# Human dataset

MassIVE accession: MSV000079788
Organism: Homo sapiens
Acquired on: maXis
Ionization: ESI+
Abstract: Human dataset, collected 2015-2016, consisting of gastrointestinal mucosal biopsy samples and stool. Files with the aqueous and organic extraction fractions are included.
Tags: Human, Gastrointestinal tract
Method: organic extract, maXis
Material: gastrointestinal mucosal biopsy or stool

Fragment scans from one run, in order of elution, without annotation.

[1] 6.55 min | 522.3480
```text
• 98.985 33
• 103.095 35
• 104.105 129
• 125.000 47
• 131.081 35
• 155.008 31
• 159.064 31
• 173.020 42
• 181.028 34
• 184.071 1000
• 185.073 31
• 186.015 35
• 191.062 31
• 217.102 32
• 224.098 34
• 227.194 39
• 251.115 30
• 251.159 32
• 258.104 48
• 272.003 36
• 276.916 34
• 327.209 32
• 339.287 136
• 340.285 50
• 341.301 83
• 353.189 39
• 365.248 35
• 383.296 36
• 397.130 33
• 448.824 35
• 478.194 31
• 504.341 65
• 522.345 69
```

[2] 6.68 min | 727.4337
```text
• 155.009 44
• 157.101 43
• 165.093 57
• 177.088 49
• 184.066 396
• 222.079 78
• 291.223 63
• 295.196 50
• 301.130 44
• 339.280 92
• 341.296 70
• 353.121 49
• 356.157 43
• 364.245 49
• 383.230 104
• 388.274 58
• 407.188 44
• 421.165 43
• 438.418 47
• 461.279 49
• 473.193 63
• 484.664 51
• 486.192 44
• 493.482 58
• 497.854 46
• 504.321 60
• 518.519 45
• 522.055 44
• 527.341 63
• 531.613 50
• 535.336 43
• 548.538 44
• 598.280 43
• 601.261 44
• 700.252 59
• 727.436 1000
```

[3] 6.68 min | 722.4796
```text
• 90.057 80
• 123.868 81
• 124.995 81
• 127.023 95
• 128.024 86
• 133.081 276
• 175.091 139
• 177.106 240
• 184.067 1000
• 185.067 81
• 191.098 92
• 211.094 84
• 211.129 136
• 221.141 174
• 222.083 235
• 236.224 89
• 247.198 261
• 264.259 91
• 274.096 81
• 282.092 124
• 291.221 438
• 292.224 118
• 295.046 83
• 297.159 99
• 335.239 112
• 336.249 117
• 354.124 99
• 386.167 85
• 397.057 86
• 411.222 88
• 440.652 84
• 496.126 92
• 522.314 83
• 705.444 118
• 707.463 86
• 722.484 280
```

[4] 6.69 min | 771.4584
```text
• 109.101 39
• 119.084 26
• 127.031 22
• 131.037 24
• 172.142 24
• 184.067 97
• 185.070 32
• 186.066 25
• 186.970 24
• 197.132 24
• 227.213 24
• 235.153 25
• 256.088 24
• 268.188 23
• 273.198 23
• 318.244 23
• 331.200 42
• 333.126 26
• 341.293 25
• 351.189 26
• 415.133 23
• 436.203 26
• 447.286 27
• 478.026 24
• 510.161 23
• 518.238 28
• 532.237 23
• 591.077 25
• 629.523 36
• 630.522 26
• 668.421 26
• 676.157 25
• 695.154 25
• 726.965 25
• 733.981 23
• 771.462 1000
```

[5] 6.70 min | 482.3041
```text
• 81.884 44
• 95.084 34
• 98.979 41
• 124.009 40
• 133.058 53
• 137.135 34
• 142.022 71
• 149.096 36
• 149.125 35
• 155.005 78
• 157.989 48
• 172.138 36
• 173.013 58
• 182.068 55
• 191.026 38
• 197.978 39
• 198.044 34
• 208.028 38
• 210.966 34
• 216.061 109
• 225.043 46
• 247.202 39
• 274.071 35
• 305.734 38
• 310.298 147
• 310.367 41
• 311.301 60
• 317.003 53
• 328.112 37
• 337.080 35
• 339.279 119
• 340.260 43
• 341.291 1000
• 342.294 184
• 343.296 36
• 422.257 45
```

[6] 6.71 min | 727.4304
```text
• 91.056 23
• 124.998 23
• 184.065 219
• 185.066 25
• 222.080 35
• 236.984 23
• 240.091 24
• 245.187 24
• 256.157 23
• 282.101 29
• 327.174 23
• 339.280 24
• 341.105 24
• 341.296 30
• 354.121 31
• 366.169 25
• 371.146 26
• 372.215 34
• 375.186 26
• 376.179 23
• 453.256 26
• 480.291 31
• 487.203 24
• 501.139 25
• 509.216 23
• 536.286 23
• 539.383 30
• 544.252 23
• 555.756 27
• 582.290 23
• 614.232 23
• 641.330 28
• 642.329 24
• 703.561 23
• 723.477 23
• 727.431 1000
```

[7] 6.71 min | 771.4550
```text
• 119.082 29
• 121.095 33
• 133.082 26
• 149.086 26
• 149.127 38
• 164.141 26
• 173.086 28
• 179.018 26
• 184.065 235
• 292.223 42
• 341.288 34
• 350.156 27
• 351.187 35
• 363.144 26
• 374.435 28
• 378.438 26
• 407.244 46
• 419.167 50
• 429.674 26
• 432.890 26
• 441.744 26
• 490.930 29
• 492.517 28
• 507.254 28
• 510.473 26
• 549.383 27
• 587.513 26
• 629.529 36
• 630.528 30
• 633.544 37
• 648.309 28
• 687.338 29
• 710.829 26
• 763.603 28
• 768.147 29
• 771.456 1000
```

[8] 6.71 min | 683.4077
```text
• 133.080 24
• 156.066 23
• 161.093 24
• 184.067 45
• 185.075 25
• 197.939 21
• 257.130 21
• 280.296 23
• 285.102 22
• 291.915 22
• 294.307 21
• 297.144 21
• 315.077 24
• 325.661 21
• 334.112 26
• 336.077 22
• 341.294 24
• 360.237 23
• 361.146 21
• 383.225 27
• 403.254 21
• 411.271 24
• 415.123 23
• 417.727 21
• 419.165 27
• 447.057 21
• 453.303 23
• 474.809 21
• 496.553 26
• 504.330 21
• 562.166 25
• 608.089 23
• 615.326 22
• 627.316 22
• 681.581 24
• 683.407 1000
```

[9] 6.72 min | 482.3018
```text
• 95.082 30
• 109.093 32
• 155.002 62
• 173.015 32
• 216.052 34
• 310.293 184
• 311.298 46
• 341.289 1000
• 342.292 187
• 343.293 40
• 421.253 43
```

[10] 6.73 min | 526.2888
```text
• 98.979 79
• 109.096 31
• 155.004 188
• 173.013 142
• 184.065 98
• 260.041 47
• 267.255 54
• 339.272 48
• 341.289 1000
• 342.292 244
• 343.297 48
• 354.285 98
• 355.288 65
• 421.250 62
```

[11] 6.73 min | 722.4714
```text
• 113.055 85
• 121.061 68
• 131.064 77
• 133.080 437
• 147.077 100
• 149.096 73
• 165.082 77
• 167.096 71
• 175.088 90
• 177.107 171
• 178.112 119
• 179.165 63
• 184.064 1000
• 185.068 69
• 191.098 110
• 222.083 81
• 222.131 77
• 233.151 67
• 245.183 67
• 247.193 294
• 248.198 91
• 265.155 76
• 291.218 344
• 291.305 63
• 292.214 172
• 335.249 103
• 341.103 69
• 354.119 64
• 383.215 76
• 419.172 139
• 437.182 75
• 446.192 66
• 536.258 83
• 566.281 74
• 705.445 128
• 722.476 267
```

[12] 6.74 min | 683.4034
```text
• 98.029 15
• 111.045 17
• 121.095 15
• 151.138 16
• 155.103 19
• 184.066 54
• 191.173 17
• 197.080 15
• 209.186 16
• 228.210 15
• 233.179 20
• 244.933 15
• 245.126 23
• 259.116 16
• 293.058 16
• 303.120 17
• 306.138 16
• 315.138 15
• 318.840 17
• 319.245 17
• 336.247 16
• 346.089 15
• 365.292 20
• 372.200 19
• 399.210 16
• 412.973 18
• 468.434 15
• 475.191 17
• 478.321 16
• 568.291 15
• 573.201 19
• 580.132 16
• 581.497 17
• 648.020 16
• 681.367 20
• 683.403 1000
```
